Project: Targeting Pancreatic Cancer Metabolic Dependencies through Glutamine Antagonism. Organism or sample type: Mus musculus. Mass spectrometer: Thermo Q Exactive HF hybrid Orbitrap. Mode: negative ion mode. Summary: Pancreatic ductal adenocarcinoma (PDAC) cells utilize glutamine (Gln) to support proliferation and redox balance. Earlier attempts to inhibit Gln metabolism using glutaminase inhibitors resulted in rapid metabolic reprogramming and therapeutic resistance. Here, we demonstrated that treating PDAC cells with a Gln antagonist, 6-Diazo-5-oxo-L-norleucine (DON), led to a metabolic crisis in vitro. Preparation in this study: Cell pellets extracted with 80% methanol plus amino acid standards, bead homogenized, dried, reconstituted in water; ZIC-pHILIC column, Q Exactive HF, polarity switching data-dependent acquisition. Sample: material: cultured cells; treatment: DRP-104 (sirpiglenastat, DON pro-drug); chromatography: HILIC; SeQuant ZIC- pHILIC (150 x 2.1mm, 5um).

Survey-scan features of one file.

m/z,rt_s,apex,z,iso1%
139.0057,1271,9.1e4,-,-
111.0074,1271,2.7e4,-,-
168.0491,1272,2.6e4,-,-
94.9914,1273,1.4e5,-,-
77.9684,1273,3.9e4,-,-
76.9568,1280,3.2e4,-,-
94.9914,1282,1.4e5,-,-
94.9631,1282,1.0e5,-,-
172.9163,1282,6.8e4,-,-
127.9831,1282,5.2e4,-,-
77.9684,1282,3.3e4,-,-
94.9956,1283,7.4e4,-,-
158.9430,1283,4.1e4,-,-
172.9976,1284,6.7e4,-,-
194.9389,1284,6.2e4,-,-
128.0349,1284,4.7e4,-,-
154.9807,1284,3.1e4,-,-
156.9537,1284,2.7e4,-,-
114.9350,1287,1.8e5,-,-
121.0282,1288,4.3e4,-,-
91.0055,1290,4.0e4,-,-
166.0154,1290,2.8e4,-,-
134.9718,1291,5.7e4,-,-
170.0197,1291,3.4e4,-,-
94.9961,1293,1.2e5,-,-
172.9986,1293,6.8e4,-,-
91.0368,1293,4.3e4,-,-
94.9630,1294,1.1e5,-,-
156.9428,1295,4.2e4,-,-
204.9122,1295,3.6e4,-,-
121.8391,1295,2.7e4,-,-
114.9350,1297,1.7e5,-,-
94.9914,1297,1.6e5,-,-
174.9537,1297,1.4e5,-,-
139.0058,1297,1.1e5,-,-
93.0176,1297,3.4e4,-,-
94.9625,1298,1.2e5,-,-
77.9683,1298,3.9e4,-,-
156.9539,1298,3.0e4,-,-
128.0357,1301,3.5e4,-,-
